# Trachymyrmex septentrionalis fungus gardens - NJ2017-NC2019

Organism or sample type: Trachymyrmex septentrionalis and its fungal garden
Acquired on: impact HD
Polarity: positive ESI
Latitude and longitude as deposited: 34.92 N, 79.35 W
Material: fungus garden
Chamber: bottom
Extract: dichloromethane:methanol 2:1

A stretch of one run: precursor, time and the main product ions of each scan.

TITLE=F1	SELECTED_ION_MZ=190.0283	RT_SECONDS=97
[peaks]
163.0330 9.0
162.0305 100.0
144.0173 39.5
116.0188 28.4
89.0033 10.0
//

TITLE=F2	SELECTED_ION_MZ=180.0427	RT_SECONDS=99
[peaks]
106.0052 6.4
105.0011 100.0
95.0153 12.7
77.0014 15.3
//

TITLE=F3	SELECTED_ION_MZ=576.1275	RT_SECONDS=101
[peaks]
510.0497 4.2
471.0333 6.0
417.0799 4.1
416.0775 19.2
415.0743 90.5
398.0651 10.5
397.0639 45.5
371.0817 14.4
358.0500 5.1
353.0728 5.2
346.1040 5.8
345.1020 27.1
328.0934 5.8
327.0904 25.9
309.0775 8.7
272.0293 29.3
255.0195 8.2
254.0173 100.0
237.0097 5.0
236.0047 49.3
228.0356 25.4
217.9931 27.3
210.0239 32.9
192.0118 23.1
180.0430 8.3
173.9995 14.2
105.0013 18.6
//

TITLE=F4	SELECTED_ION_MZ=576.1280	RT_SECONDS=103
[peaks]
510.0434 4.2
471.0344 8.4
453.0247 5.8
417.0789 4.6
416.0792 16.6
415.0741 92.5
398.0653 10.7
397.0637 45.7
372.0857 4.6
371.0829 10.9
358.0546 7.0
353.0727 7.2
345.1006 25.3
328.0958 5.1
327.0914 24.3
309.0787 7.4
272.0302 36.1
255.0201 11.0
254.0181 100.0
237.0072 4.5
236.0061 50.1
228.0362 32.3
217.9941 33.3
210.0232 32.4
192.0121 26.7
180.0432 10.2
173.9996 17.4
105.0008 18.2
//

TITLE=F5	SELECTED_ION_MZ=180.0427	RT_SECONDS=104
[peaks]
106.0052 7.2
105.0013 100.0
95.0149 10.3
77.0012 20.1
//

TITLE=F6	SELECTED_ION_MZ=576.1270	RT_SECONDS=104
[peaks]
471.0368 6.0
416.0785 16.7
415.0743 91.2
398.0678 13.4
397.0644 38.8
371.0866 11.7
358.0540 5.4
353.0735 7.9
345.1043 24.9
328.0903 5.8
327.0912 23.8
309.0771 4.7
273.0316 5.1
272.0280 35.7
255.0235 7.3
254.0170 100.0
237.0099 6.0
236.0050 45.2
229.0392 4.1
228.0367 28.2
224.0114 5.5
217.9940 38.9
210.0239 35.6
192.0114 25.0
180.0421 10.7
173.9991 15.8
105.0010 20.3
//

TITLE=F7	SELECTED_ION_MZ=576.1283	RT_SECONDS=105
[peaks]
510.0443 4.6
471.0304 4.5
416.0754 14.0
415.0743 83.4
398.0646 8.7
397.0645 37.3
372.0886 4.1
371.0847 11.8
353.0705 5.3
346.1086 4.3
345.0993 22.4
327.0918 21.8
309.0788 4.8
272.0292 35.3
256.0204 4.4
255.0209 9.4
254.0180 100.0
237.0094 4.4
236.0056 41.3
228.0374 27.7
218.9960 5.0
217.9944 28.5
210.0241 37.2
192.0122 21.3
173.9974 10.3
105.0013 7.6
//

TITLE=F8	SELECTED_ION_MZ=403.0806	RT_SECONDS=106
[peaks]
400.2697 4.8
383.0746 7.8
344.0629 5.5
225.0880 7.1
225.0113 11.5
224.0106 100.0
192.0092 8.0
177.9970 4.9
162.0313 8.0
134.0272 4.5
105.0013 19.5
//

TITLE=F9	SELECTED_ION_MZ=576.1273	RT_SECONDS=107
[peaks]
510.0410 5.3
471.0367 6.8
453.0224 4.4
416.0793 22.6
415.0750 81.3
398.0673 6.1
397.0638 42.2
371.0824 8.8
358.0471 4.7
353.0721 8.4
345.1007 33.2
328.0962 6.1
327.0886 29.9
309.0805 7.9
272.0294 32.4
255.0212 18.8
254.0176 100.0
236.0056 50.7
228.0368 39.2
224.0107 6.7
219.0005 6.5
217.9938 32.7
211.0277 6.0
210.0255 32.7
192.0116 35.1
180.0432 11.8
173.9990 21.8
105.0001 17.3
//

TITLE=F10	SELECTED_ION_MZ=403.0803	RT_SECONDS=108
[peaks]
344.0621 4.8
339.0772 4.0
300.0671 8.5
295.0910 17.2
282.0584 5.0
225.0162 17.6
224.0112 100.0
223.0716 5.1
180.0142 8.8
177.9911 4.3
105.0015 36.6
//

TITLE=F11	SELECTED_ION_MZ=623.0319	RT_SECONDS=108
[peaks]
623.0313 100.0
558.0148 30.5
541.0073 11.1
540.0037 95.1
477.9850 37.6
475.9885 20.5
457.9775 5.8
455.9822 18.7
415.9654 13.2
413.9695 14.9
393.9628 23.2
373.9561 4.5
353.9477 4.4
351.9505 9.3
333.9383 4.4
331.9436 11.3
291.9255 4.3
289.9285 7.5
287.9343 4.9
269.9230 3.9
//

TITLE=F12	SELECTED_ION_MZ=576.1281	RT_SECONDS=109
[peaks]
510.0393 5.4
471.0308 4.9
416.0792 13.6
415.0743 77.8
398.0668 11.6
397.0643 43.3
371.0810 13.0
353.0715 6.9
346.1046 6.1
345.1020 29.7
328.0931 4.8
327.0909 23.9
309.0771 5.8
273.0344 4.3
272.0293 26.4
255.0211 9.3
254.0180 100.0
237.0094 7.5
236.0060 58.3
228.0360 27.1
217.9935 27.6
211.0274 5.2
210.0245 28.8
193.0171 4.2
192.0123 27.7
180.0429 14.1
173.9984 13.0
105.0007 15.0
//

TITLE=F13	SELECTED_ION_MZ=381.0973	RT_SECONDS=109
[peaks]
295.0896 12.1
203.0302 11.2
202.0270 100.0
//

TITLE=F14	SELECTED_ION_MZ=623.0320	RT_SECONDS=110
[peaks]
623.0316 100.0
558.0147 29.8
541.0065 10.3
540.0037 88.9
477.9853 35.1
475.9893 19.3
457.9788 5.9
455.9815 17.8
415.9656 12.7
413.9699 12.4
395.9581 4.2
393.9628 20.6
353.9452 4.5
351.9511 7.1
333.9384 3.7
331.9432 10.6
291.9261 4.7
290.9132 4.2
289.9300 6.3
287.9334 4.4
269.9227 4.6
//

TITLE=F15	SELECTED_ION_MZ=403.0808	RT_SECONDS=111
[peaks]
300.0741 5.8
295.0871 15.0
242.0245 4.9
225.0156 11.6
224.0113 100.0
223.0730 6.5
105.0007 22.0
//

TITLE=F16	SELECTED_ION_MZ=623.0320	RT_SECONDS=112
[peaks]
623.0319 100.0
558.0136 31.0
541.0071 10.4
540.0041 96.0
478.9859 3.9
477.9846 37.6
475.9890 21.7
457.9789 5.3
455.9827 17.1
415.9657 12.4
413.9694 12.6
393.9623 21.8
373.9567 4.3
353.9454 4.9
351.9507 9.7
331.9437 11.2
289.9304 5.6
269.9222 4.7
125.9622 4.5
//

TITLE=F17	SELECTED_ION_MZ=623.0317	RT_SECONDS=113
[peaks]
623.0316 100.0
558.0150 27.2
541.0071 9.4
540.0032 88.4
478.9851 3.8
477.9858 34.0
475.9897 20.5
457.9790 5.0
455.9834 16.6
415.9656 14.0
413.9707 12.7
395.9588 3.6
393.9630 22.4
373.9576 4.6
353.9471 4.6
351.9509 7.8
331.9424 11.7
329.9464 3.9
311.9371 4.0
291.9254 4.1
290.9133 3.6
289.9298 6.3
269.9221 4.0
125.9621 4.3
//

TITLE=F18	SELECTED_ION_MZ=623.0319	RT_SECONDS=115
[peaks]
623.0319 100.0
558.0149 28.5
541.0063 10.1
540.0046 91.5
478.9846 3.7
477.9851 34.9
475.9889 20.4
457.9798 5.9
455.9813 17.4
415.9654 11.2
413.9700 15.0
395.9590 4.9
393.9626 23.3
351.9509 9.4
331.9427 10.2
291.9258 4.2
289.9295 6.4
287.9331 3.9
//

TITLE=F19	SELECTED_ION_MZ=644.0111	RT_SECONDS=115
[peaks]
644.0123 100.0
603.0261 4.5
602.0211 38.1
518.0010 4.8
//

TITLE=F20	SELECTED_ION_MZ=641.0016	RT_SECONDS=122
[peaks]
603.0226 24.9
602.0251 100.0
161.4671 22.0
//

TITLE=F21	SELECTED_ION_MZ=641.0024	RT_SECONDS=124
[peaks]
602.0221 100.0
//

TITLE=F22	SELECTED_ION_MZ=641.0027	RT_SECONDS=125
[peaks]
641.0063 22.7
602.0233 100.0
582.0063 17.5
540.0064 30.8
//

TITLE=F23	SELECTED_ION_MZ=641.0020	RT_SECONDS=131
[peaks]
622.0327 17.6
603.0274 14.5
602.0205 100.0
//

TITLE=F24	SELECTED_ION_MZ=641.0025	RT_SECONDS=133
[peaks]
641.0025 18.9
603.0211 16.5
602.0218 100.0
539.9997 13.1
//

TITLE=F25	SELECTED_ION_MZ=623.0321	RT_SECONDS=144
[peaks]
623.0317 100.0
558.0152 28.1
541.0068 9.4
540.0042 90.2
478.9855 3.7
477.9848 34.4
475.9884 19.6
457.9802 5.0
455.9821 19.1
415.9659 11.6
413.9708 15.2
393.9633 21.7
373.9545 4.8
353.9464 4.2
351.9510 7.1
333.9372 4.3
331.9418 8.3
329.9454 3.8
291.9253 3.8
290.9133 3.7
289.9292 6.4
269.9222 4.2
//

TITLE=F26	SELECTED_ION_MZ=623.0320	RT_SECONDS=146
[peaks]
623.0316 100.0
558.0151 32.2
541.0054 9.2
540.0034 87.7
477.9854 34.7
475.9893 20.0
457.9788 5.0
455.9826 18.1
415.9656 13.7
413.9699 13.2
395.9587 3.9
393.9623 20.9
353.9459 4.7
351.9499 7.8
333.9377 4.2
331.9431 11.6
291.9254 4.4
290.9131 3.8
289.9297 7.5
287.9337 3.6
//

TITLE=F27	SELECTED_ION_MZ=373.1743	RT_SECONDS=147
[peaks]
373.1740 100.0
371.1581 15.1
247.9162 6.5
232.8968 3.9
203.0314 39.6
201.0144 17.7
195.1141 6.3
193.0984 11.9
140.0387 4.3
58.9215 7.6
//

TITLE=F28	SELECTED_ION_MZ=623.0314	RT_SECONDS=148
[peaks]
623.0313 100.0
558.0157 29.0
541.0043 10.4
540.0038 90.8
478.9847 4.2
477.9851 35.0
475.9885 21.0
457.9776 5.4
455.9821 20.1
415.9651 12.1
413.9690 13.1
393.9627 21.2
373.9577 4.2
353.9459 5.0
351.9508 8.3
333.9388 4.3
331.9426 11.4
329.9472 3.9
290.9141 4.8
289.9301 5.7
//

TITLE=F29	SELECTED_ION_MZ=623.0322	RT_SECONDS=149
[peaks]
623.0311 100.0
558.0153 28.6
541.0063 10.7
540.0036 91.6
478.9819 4.3
477.9851 34.4
475.9894 21.9
457.9770 6.5
455.9821 14.4
415.9651 11.2
413.9697 12.1
395.9579 3.8
393.9626 21.5
373.9565 3.7
353.9462 4.2
351.9496 8.3
331.9411 11.6
290.9141 4.0
289.9294 5.2
//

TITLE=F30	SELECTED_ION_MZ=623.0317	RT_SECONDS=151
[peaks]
623.0315 100.0
558.0141 29.3
541.0066 10.2
540.0031 87.7
477.9853 34.7
475.9894 20.3
457.9794 6.1
455.9827 18.0
415.9655 12.8
413.9706 14.8
395.9587 4.5
393.9628 22.4
373.9567 4.0
351.9512 8.7
331.9428 11.9
291.9267 4.0
290.9142 5.1
289.9310 6.2
287.9342 3.8
269.9223 4.8
125.9630 3.7
//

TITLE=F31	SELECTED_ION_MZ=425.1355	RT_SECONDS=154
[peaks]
425.1348 100.0
289.0413 3.3
223.0692 2.5
151.0463 2.5
150.0511 42.7
114.0960 8.7
//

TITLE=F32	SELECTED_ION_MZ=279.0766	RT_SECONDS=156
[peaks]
279.0773 11.4
213.0930 22.8
204.0230 54.2
186.0116 25.9
155.9857 41.6
125.0583 6.4
125.0433 4.2
124.0573 100.0
122.0410 9.3
110.0274 4.1
108.0126 61.9
95.0265 6.6
92.0147 24.2
//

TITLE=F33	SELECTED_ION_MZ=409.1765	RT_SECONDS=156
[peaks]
409.1766 100.0
275.1430 18.1
249.0840 5.5
203.0331 6.3
105.0009 7.4
//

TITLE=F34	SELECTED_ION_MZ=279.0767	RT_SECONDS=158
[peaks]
279.0763 8.8
213.0939 25.0
204.0231 58.3
186.0113 26.8
155.9854 49.5
125.0618 5.0
124.0574 100.0
122.0411 9.0
110.0290 4.1
109.0167 5.9
108.0127 61.8
95.0262 7.0
92.0153 22.6
//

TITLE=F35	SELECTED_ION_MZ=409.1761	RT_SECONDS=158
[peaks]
409.1768 100.0
407.1919 1.6
323.1089 1.2
275.1445 1.8
238.0245 1.1
229.1015 2.2
203.0323 3.8
169.1108 2.0
147.0202 1.2
120.0511 1.1
98.9429 1.6
//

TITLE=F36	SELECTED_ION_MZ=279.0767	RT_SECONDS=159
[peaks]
279.0763 12.9
213.0946 15.9
205.0240 4.5
204.0231 50.8
186.0116 26.9
155.9856 46.8
125.0577 5.5
124.0573 100.0
122.0405 11.7
108.0125 65.9
105.0017 7.4
95.0278 4.1
93.0214 4.2
92.0142 25.3
//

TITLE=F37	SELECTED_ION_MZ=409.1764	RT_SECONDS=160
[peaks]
409.1734 100.0
407.1807 15.6
203.0316 23.3
147.0916 13.3
//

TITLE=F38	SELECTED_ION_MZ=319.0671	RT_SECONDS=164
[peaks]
319.0663 100.0
302.0551 3.5
301.0587 16.0
268.0368 3.8
219.0088 3.0
212.9858 3.0
181.0327 2.9
179.0101 5.2
160.9855 3.1
124.9640 3.6
112.9598 6.1
105.0049 2.9
85.0025 3.3
79.0195 3.1
//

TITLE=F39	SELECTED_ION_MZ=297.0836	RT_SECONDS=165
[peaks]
139.0120 5.6
123.0144 15.8
111.0127 20.2
106.0049 6.3
105.0011 100.0
95.0150 5.3
83.0129 8.8
79.0166 6.6
//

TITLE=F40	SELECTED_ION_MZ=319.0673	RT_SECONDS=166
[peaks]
319.0672 100.0
302.0549 2.0
301.0561 7.3
273.0593 2.8
249.0100 2.0
233.0175 2.1
231.0003 5.9
215.0018 2.9
213.0189 2.0
212.9881 4.3
203.0024 3.3
196.9937 6.2
188.9881 3.2
184.9913 3.3
179.0079 7.3
178.9805 2.5
155.0458 2.7
142.9755 2.2
124.9610 2.8
123.0147 6.4
106.0075 2.3
105.0008 12.9
95.0161 2.3
//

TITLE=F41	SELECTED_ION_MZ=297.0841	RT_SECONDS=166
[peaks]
139.0113 9.0
129.0257 4.8
123.0142 17.2
111.0124 17.8
106.0043 7.8
105.0010 100.0
95.0155 4.4
83.0129 7.6
79.0170 7.2
//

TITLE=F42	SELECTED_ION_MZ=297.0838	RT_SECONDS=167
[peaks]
139.0118 5.6
123.0143 16.2
111.0120 15.8
106.0055 4.9
105.0012 100.0
95.0156 5.9
83.0135 11.0
79.0172 9.8
77.0007 4.3
//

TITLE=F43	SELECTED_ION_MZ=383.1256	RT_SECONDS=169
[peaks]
381.1784 5.0
221.0621 6.7
204.0535 8.4
203.0494 100.0
186.0410 7.2
185.0368 54.0
175.0531 14.9
161.0358 4.0
157.0393 35.7
148.0585 4.6
147.0537 34.1
143.0190 4.4
141.0428 4.6
131.0559 5.9
131.0223 4.2
130.0451 7.3
129.0413 61.7
128.0313 4.8
124.9935 4.1
105.0013 6.0
91.0184 4.5
84.9933 4.1
//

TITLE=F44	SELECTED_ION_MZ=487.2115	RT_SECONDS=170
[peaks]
487.2117 100.0
485.2278 5.8
485.1864 6.3
335.0837 36.7
334.0692 7.5
333.0698 49.0
203.0481 5.2
183.0855 5.9
153.0634 5.7
//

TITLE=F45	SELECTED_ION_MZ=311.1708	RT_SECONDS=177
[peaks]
311.1703 100.0
309.1522 9.7
309.1153 7.0
228.2141 4.8
207.1157 13.5
135.0898 4.3
127.0003 4.5
121.0685 4.4
//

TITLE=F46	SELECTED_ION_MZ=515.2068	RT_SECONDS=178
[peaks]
515.2052 100.0
513.2615 3.4
325.0932 3.3
303.0373 5.5
295.1794 4.0
147.0164 3.3
//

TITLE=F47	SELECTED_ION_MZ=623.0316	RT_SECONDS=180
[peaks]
623.0322 100.0
559.0166 3.7
558.0153 29.9
541.0078 9.1
540.0042 86.7
478.9849 3.6
477.9852 32.9
475.9886 20.1
457.9787 6.0
455.9824 17.3
415.9654 12.3
413.9697 12.6
395.9587 3.9
393.9625 20.5
353.9446 3.8
351.9503 8.1
331.9421 10.5
329.9481 4.0
291.9272 3.6
290.9151 3.6
289.9290 5.6
287.9340 3.8
269.9220 4.5
//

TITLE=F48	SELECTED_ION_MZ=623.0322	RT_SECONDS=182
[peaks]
623.0322 100.0
559.0193 3.8
558.0145 29.6
541.0063 9.0
540.0040 92.5
478.9856 3.8
477.9853 38.1
475.9893 22.4
457.9782 6.9
455.9829 18.8
415.9662 12.9
413.9701 13.1
395.9574 4.4
393.9632 20.9
373.9558 4.3
353.9469 4.8
351.9494 8.0
331.9442 13.4
291.9252 4.0
290.9133 4.5
289.9302 7.4
287.9333 3.7
269.9238 4.3
125.9628 4.3
//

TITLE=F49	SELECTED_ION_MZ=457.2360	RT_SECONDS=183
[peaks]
457.2357 100.0
455.2197 21.7
385.1770 2.4
325.0202 10.6
324.0172 4.8
303.0399 3.6
279.1776 3.5
277.1633 14.2
//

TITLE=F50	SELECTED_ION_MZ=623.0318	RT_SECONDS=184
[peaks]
623.0318 100.0
558.0146 29.3
541.0072 10.0
540.0042 96.4
478.9818 4.1
477.9849 35.6
475.9896 20.9
457.9789 6.0
455.9815 18.3
415.9653 12.3
413.9698 12.9
395.9596 4.0
393.9639 18.1
353.9469 5.0
351.9503 9.4
331.9427 11.1
329.9476 3.9
290.9143 4.1
289.9294 7.0
//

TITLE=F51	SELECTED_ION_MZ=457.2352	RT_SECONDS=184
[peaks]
457.2354 100.0
455.2186 14.7
409.1401 0.8
393.1868 1.1
387.1450 1.4
385.1764 3.7
377.0078 2.0
343.0188 0.9
326.0214 2.2
325.0205 11.4
324.0160 5.3
307.1101 1.2
304.0413 0.9
303.0599 1.1
295.1771 3.5
293.1555 1.0
281.0699 1.5
280.1829 1.9
279.1785 8.6
278.1669 2.8
277.1643 19.2
275.1530 2.4
265.0933 0.9
237.0873 0.9
219.0056 1.1
203.0320 2.9
164.9994 0.9
//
